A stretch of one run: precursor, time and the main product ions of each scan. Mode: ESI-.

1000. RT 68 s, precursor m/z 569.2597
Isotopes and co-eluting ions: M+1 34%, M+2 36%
533.256 = 100
489.264 = 57
474.230 = 19
122.973 = 4
385.247 = 4
460.224 = 4
177.038 = 2
200.105 = 2
410.172 = 2
421.047 = 2
461.226 = 2
470.004 = 2
471.230 = 2
473.224 = 2

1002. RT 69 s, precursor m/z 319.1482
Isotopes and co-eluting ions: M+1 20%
124.005 = 100
59.015 = 11
61.990 = 11
122.971 = 11
79.959 = 8
99.012 = 8
163.153 = 5
201.098 = 5
213.104 = 5
42.001 = 3
67.055 = 3
80.970 = 3
83.054 = 3
87.052 = 3

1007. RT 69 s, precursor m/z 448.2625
61.988 = 100
255.229 = 6

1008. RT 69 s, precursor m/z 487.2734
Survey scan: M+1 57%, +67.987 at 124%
472.228 = 100
61.988 = 13
99.006 = 6
122.975 = 6
255.223 = 6
96.953 = 3
100.006 = 3
124.005 = 3
129.057 = 3
147.009 = 3
194.007 = 3
443.085 = 3
448.104 = 3
448.241 = 3

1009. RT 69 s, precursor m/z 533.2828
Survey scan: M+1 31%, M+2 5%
489.263 = 100
474.240 = 47

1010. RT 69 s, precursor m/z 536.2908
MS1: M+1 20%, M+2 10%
489.267 = 100
474.243 = 39
533.256 = 24
492.274 = 6
477.253 = 3

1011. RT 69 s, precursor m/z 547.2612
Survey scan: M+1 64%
503.244 = 100
475.219 = 84
485.237 = 82
488.220 = 78
492.271 = 56
474.212 = 51
458.243 = 31
529.230 = 31
536.262 = 31
147.011 = 20
459.269 = 20
460.221 = 20
476.240 = 20
477.262 = 20

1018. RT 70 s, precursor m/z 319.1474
124.005 = 100
59.014 = 7
61.991 = 7
80.967 = 7
79.960 = 5
87.055 = 5
95.050 = 5
97.067 = 5
99.006 = 5
122.976 = 5
137.059 = 5
147.011 = 5
180.074 = 5
194.011 = 5

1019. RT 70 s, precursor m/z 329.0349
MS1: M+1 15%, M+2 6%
135.030 = 100
96.959 = 20
249.064 = 5
92.023 = 5
99.006 = 3
113.025 = 3
192.975 = 2

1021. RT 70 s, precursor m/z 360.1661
164.036 = 100
80.963 = 27
79.960 = 22
333.189 = 22
124.001 = 16
96.960 = 11
106.981 = 11
116.047 = 11
119.978 = 11
205.043 = 11
206.059 = 11
307.102 = 11
319.232 = 11
337.019 = 11

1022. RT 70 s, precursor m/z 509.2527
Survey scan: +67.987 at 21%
122.975 = 100
79.956 = 9
94.979 = 5

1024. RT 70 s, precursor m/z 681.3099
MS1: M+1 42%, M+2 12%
490.268 = 100
147.009 = 63
99.008 = 56
475.235 = 38
534.262 = 34
474.240 = 4
489.260 = 3
122.979 = 3
462.240 = 3
533.259 = 3
461.241 = 2

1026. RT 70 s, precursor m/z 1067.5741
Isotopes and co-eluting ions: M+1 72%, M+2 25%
533.253 = 100

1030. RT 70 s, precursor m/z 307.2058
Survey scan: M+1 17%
99.008 = 100
109.067 = 75
289.175 = 75
59.014 = 50
80.964 = 50
95.050 = 50
124.007 = 50
129.052 = 50
167.101 = 50
177.030 = 50
183.100 = 50
195.133 = 50
245.195 = 50
271.178 = 50

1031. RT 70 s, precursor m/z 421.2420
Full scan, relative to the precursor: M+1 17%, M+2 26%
385.244 = 100
200.141 = 47
309.236 = 28
59.013 = 19
124.002 = 19
217.009 = 19
241.008 = 19
247.028 = 19
253.213 = 19
256.995 = 19
285.003 = 19
393.045 = 19
74.027 = 9
78.919 = 9

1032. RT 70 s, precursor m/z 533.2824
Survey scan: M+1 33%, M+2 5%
489.263 = 100
474.239 = 44

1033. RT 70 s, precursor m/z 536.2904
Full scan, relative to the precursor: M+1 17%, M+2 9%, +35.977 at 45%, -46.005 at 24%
489.267 = 100
474.243 = 45
533.256 = 26
492.277 = 10
477.256 = 4
490.271 = 2
461.226 = 2

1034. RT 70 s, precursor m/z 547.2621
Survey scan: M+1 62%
503.244 = 100
485.231 = 46
475.207 = 44
488.204 = 33
474.194 = 28
492.265 = 15
529.223 = 15
477.253 = 12
122.976 = 9
459.245 = 9
460.239 = 9
536.258 = 9
147.006 = 6
458.240 = 6

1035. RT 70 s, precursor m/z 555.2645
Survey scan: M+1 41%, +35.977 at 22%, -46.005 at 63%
547.232 = 100
460.221 = 94
483.218 = 45
511.242 = 45
503.241 = 33
515.203 = 33
99.005 = 22
385.233 = 22
461.223 = 22
475.210 = 22
481.200 = 22
485.231 = 22
488.207 = 22
495.215 = 22

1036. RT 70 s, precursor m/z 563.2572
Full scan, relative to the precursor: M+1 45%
519.239 = 100
555.240 = 71
545.216 = 36
122.976 = 27
150.027 = 27
475.247 = 27
61.989 = 22
177.034 = 22
492.224 = 22
111.047 = 16
147.016 = 16
407.184 = 16
477.222 = 16
501.238 = 16

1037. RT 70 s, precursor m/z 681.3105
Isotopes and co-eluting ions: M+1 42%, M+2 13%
147.011 = 100
99.009 = 73
533.256 = 12
46.995 = 4
489.273 = 4
122.978 = 3
123.979 = 2

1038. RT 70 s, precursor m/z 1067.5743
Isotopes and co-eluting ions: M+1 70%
533.252 = 100

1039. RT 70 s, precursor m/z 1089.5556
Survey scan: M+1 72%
533.252 = 100
1067.517 = 29
555.233 = 24

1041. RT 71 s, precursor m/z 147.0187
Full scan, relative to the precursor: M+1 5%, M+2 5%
46.998 = 100

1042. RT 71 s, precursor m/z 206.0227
79.957 = 100
80.964 = 85
136.002 = 80
46.997 = 33
61.988 = 17
99.009 = 13
106.978 = 13
98.021 = 9
150.024 = 9
59.015 = 4
66.003 = 4
71.012 = 4
82.967 = 4
94.991 = 4

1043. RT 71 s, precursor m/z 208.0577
79.957 = 100
106.977 = 54
42.000 = 25
80.963 = 14
122.975 = 11
59.015 = 9
94.983 = 9
124.008 = 9
100.080 = 7
112.050 = 7
65.997 = 5
81.956 = 5
96.049 = 5
114.091 = 5

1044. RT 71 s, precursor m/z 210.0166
61.987 = 100
79.957 = 29
42.000 = 9
80.969 = 7
81.950 = 7
149.989 = 7
64.968 = 2
94.980 = 2
96.954 = 2
98.003 = 2
99.008 = 2
106.981 = 2
108.973 = 2
110.020 = 2

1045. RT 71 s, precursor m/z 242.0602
124.007 = 100
79.956 = 38
80.966 = 10
106.978 = 9

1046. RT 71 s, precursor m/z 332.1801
305.150 = 100
124.005 = 26
79.955 = 11
80.967 = 9
61.989 = 4
106.978 = 4
122.978 = 4
135.032 = 4
136.033 = 4
242.054 = 4
270.202 = 4
96.012 = 2
98.957 = 2
109.046 = 2

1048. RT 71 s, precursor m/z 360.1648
164.036 = 100
79.955 = 61
80.963 = 27
122.975 = 27
124.008 = 27
206.049 = 27
61.985 = 18
205.003 = 18
333.186 = 18
342.149 = 18
357.068 = 18
42.000 = 9
106.974 = 9
119.978 = 9

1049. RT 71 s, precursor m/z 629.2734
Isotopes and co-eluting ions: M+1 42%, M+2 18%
533.252 = 100
489.260 = 38
474.246 = 4
122.973 = 2

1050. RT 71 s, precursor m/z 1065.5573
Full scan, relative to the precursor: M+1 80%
531.236 = 100
533.249 = 65
487.248 = 29
489.251 = 12
474.230 = 7
472.231 = 5
122.975 = 2
488.251 = 2
532.240 = 2
534.243 = 2
629.235 = 2

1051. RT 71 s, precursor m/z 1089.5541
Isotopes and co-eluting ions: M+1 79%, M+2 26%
555.233 = 100
531.242 = 5
556.240 = 3
533.249 = 2

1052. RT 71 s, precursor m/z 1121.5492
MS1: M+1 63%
587.222 = 100
555.223 = 22
1089.494 = 19
511.204 = 2
533.265 = 2
585.405 = 2
588.251 = 2

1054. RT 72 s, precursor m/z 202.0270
94.028 = 100
79.957 = 49
80.967 = 12
45.994 = 8
61.988 = 8
106.981 = 8
42.000 = 4
81.954 = 4
95.954 = 4
96.963 = 4
99.930 = 4
119.978 = 4
173.992 = 4
40.023 = 4

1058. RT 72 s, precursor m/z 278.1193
124.010 = 100
79.959 = 23
80.964 = 17
106.980 = 11
126.004 = 11
61.987 = 8
81.954 = 5
99.006 = 5
122.975 = 5
129.057 = 5
130.060 = 5
59.015 = 3
78.919 = 3
94.982 = 3

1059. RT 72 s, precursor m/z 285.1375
59.015 = 100
122.973 = 72
96.960 = 69
267.113 = 49
257.008 = 43
99.009 = 27
79.959 = 18
124.007 = 18
61.991 = 14
215.113 = 14
257.125 = 14
258.052 = 14
44.998 = 9
78.920 = 9

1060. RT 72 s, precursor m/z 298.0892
124.005 = 100
79.955 = 17
80.964 = 14
106.980 = 14
122.978 = 10
41.999 = 7
59.010 = 7
96.963 = 7
99.012 = 7
136.007 = 7
153.975 = 7
220.029 = 7
48.992 = 3
61.992 = 3

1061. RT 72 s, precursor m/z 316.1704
41.999 = 100
58.030 = 62
298.077 = 62
79.959 = 46
80.963 = 46
91.058 = 46
119.975 = 46
122.976 = 46
124.007 = 46
244.165 = 46
59.013 = 31
119.050 = 31
190.085 = 31
220.142 = 31

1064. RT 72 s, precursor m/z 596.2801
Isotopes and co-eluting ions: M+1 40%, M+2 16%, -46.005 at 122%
511.214 = 100
61.989 = 80
483.221 = 38
543.239 = 12
587.218 = 10
122.975 = 5
534.236 = 5
282.125 = 3
296.117 = 3
484.210 = 3
517.233 = 3
527.205 = 3
533.262 = 3
552.244 = 3

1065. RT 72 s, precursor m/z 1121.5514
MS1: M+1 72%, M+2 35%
587.222 = 100
511.217 = 2
543.239 = 2
586.977 = 2
588.230 = 2
596.435 = 2

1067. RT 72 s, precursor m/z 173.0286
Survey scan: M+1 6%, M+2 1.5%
42.000 = 100
112.998 = 22
97.007 = 4

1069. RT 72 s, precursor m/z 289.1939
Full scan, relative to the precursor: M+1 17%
59.017 = 100
79.957 = 100
124.005 = 100
140.983 = 100
163.051 = 100
80.964 = 67
107.063 = 67
141.093 = 67
187.027 = 67
61.989 = 33
73.025 = 33
94.029 = 33
94.972 = 33
99.013 = 33

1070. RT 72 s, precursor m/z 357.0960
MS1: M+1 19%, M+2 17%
146.079 = 100
59.014 = 63
96.960 = 63
128.018 = 63
275.107 = 47
79.959 = 31
80.968 = 31
155.979 = 31
217.117 = 31
228.168 = 31
255.007 = 31
277.120 = 31
61.989 = 16
71.052 = 16

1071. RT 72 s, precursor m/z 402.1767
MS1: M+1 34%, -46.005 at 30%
250.072 = 100
122.975 = 12
384.142 = 12
61.987 = 8
80.967 = 8
96.961 = 8
124.007 = 8
204.040 = 8
357.092 = 8
59.017 = 4
79.959 = 4
125.996 = 4
147.009 = 4
164.072 = 4

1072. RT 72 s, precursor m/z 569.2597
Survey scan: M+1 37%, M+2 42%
533.253 = 100
489.260 = 62
474.233 = 6
461.232 = 5
122.979 = 3
124.012 = 3
232.033 = 3
250.069 = 3
402.138 = 3

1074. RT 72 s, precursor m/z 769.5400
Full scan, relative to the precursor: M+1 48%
255.229 = 100
303.228 = 40
122.979 = 24
152.999 = 16
194.011 = 16
439.224 = 16
531.252 = 16
767.108 = 16
78.953 = 8
94.975 = 8
171.007 = 8
213.011 = 8
257.231 = 8
475.244 = 8

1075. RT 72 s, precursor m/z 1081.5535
769.492 = 100
547.229 = 45
533.243 = 22
485.231 = 9
255.229 = 4
303.240 = 4
465.258 = 4
503.222 = 4
546.253 = 4
548.222 = 4
72.992 = 4
122.967 = 4
197.022 = 4
257.234 = 4

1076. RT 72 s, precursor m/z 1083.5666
531.229 = 100
549.236 = 59
547.235 = 43
533.256 = 33
487.245 = 22
548.229 = 22
486.203 = 11
504.225 = 11
534.252 = 11
535.257 = 11
550.211 = 11
567.262 = 11
1081.461 = 11
122.978 = 9

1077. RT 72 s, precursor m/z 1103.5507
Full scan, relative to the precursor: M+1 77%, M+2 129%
1067.527 = 100
533.253 = 49
569.228 = 31
531.233 = 16
548.232 = 16
555.227 = 16
487.267 = 8
549.256 = 8
571.211 = 8
1065.540 = 8
1083.422 = 8
339.379 = 7
455.884 = 7
485.246 = 7

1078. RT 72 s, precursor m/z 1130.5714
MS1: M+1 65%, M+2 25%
61.988 = 100
1067.527 = 61
533.259 = 31
596.243 = 31
555.227 = 15
569.211 = 15
595.187 = 15
1103.520 = 15
1130.563 = 15
358.977 = 13
487.236 = 13
532.600 = 13
556.230 = 13
564.253 = 13

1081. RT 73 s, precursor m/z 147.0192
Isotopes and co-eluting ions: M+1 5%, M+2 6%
46.997 = 100

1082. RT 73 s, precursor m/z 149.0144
48.993 = 100
46.997 = 20
79.956 = 11
99.008 = 5
41.014 = 2
77.040 = 2

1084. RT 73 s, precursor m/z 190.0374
106.981 = 100
79.956 = 37
124.007 = 27
41.999 = 22
61.989 = 22
82.042 = 13
148.003 = 13
41.015 = 9
59.018 = 9
64.020 = 9
80.968 = 9
110.039 = 9
44.998 = 4
66.005 = 4

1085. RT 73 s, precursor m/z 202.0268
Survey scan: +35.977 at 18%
94.031 = 100
79.956 = 61
42.000 = 12
80.963 = 12
99.930 = 12
106.984 = 12
96.963 = 8
45.998 = 4
59.015 = 4
61.988 = 4
95.951 = 4
119.978 = 4
41.007 = 3
65.011 = 3

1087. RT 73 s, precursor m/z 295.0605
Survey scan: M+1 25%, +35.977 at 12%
99.009 = 100
46.996 = 16
147.010 = 9
124.007 = 4

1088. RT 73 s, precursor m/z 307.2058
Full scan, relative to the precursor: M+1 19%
99.008 = 100
109.064 = 89
195.139 = 74
289.180 = 73
80.966 = 35
111.046 = 33
59.016 = 20
69.034 = 20
95.050 = 20
133.099 = 20
147.013 = 20
245.191 = 20
251.162 = 20
46.999 = 13

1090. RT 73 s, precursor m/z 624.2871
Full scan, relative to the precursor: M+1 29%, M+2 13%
122.976 = 100
79.957 = 8
89.021 = 5
126.906 = 5
387.194 = 5
121.981 = 3
244.160 = 3
370.918 = 3
386.161 = 3
464.210 = 3
477.225 = 3
496.198 = 3
512.183 = 3
514.230 = 3

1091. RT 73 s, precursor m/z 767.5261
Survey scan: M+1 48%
255.232 = 100
301.208 = 55
533.259 = 28
122.975 = 21
511.246 = 21
79.956 = 14
152.995 = 14

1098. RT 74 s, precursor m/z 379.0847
122.975 = 100
162.999 = 85
319.052 = 53
79.955 = 32
205.017 = 32
65.999 = 21
121.996 = 21
124.004 = 21
153.091 = 21
165.017 = 21
193.013 = 21
219.034 = 21
243.033 = 21
247.019 = 21

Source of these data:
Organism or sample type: Haliotis discus hannai
Acquired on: ABI Sciex 5600 TripleTOF
Treatment: 31 °C acute heat for 3 hours
Material: hepatopancreas
Acclimation: 30 °C for 62 days
Method: negative ion mode, HILIC
Sample: chromatography: HILIC; Acquity UPLC BEH Amide (100 x 2.1mm, 1.7µm); heat exposure: group H exposure to 31°C for 3hours
Project: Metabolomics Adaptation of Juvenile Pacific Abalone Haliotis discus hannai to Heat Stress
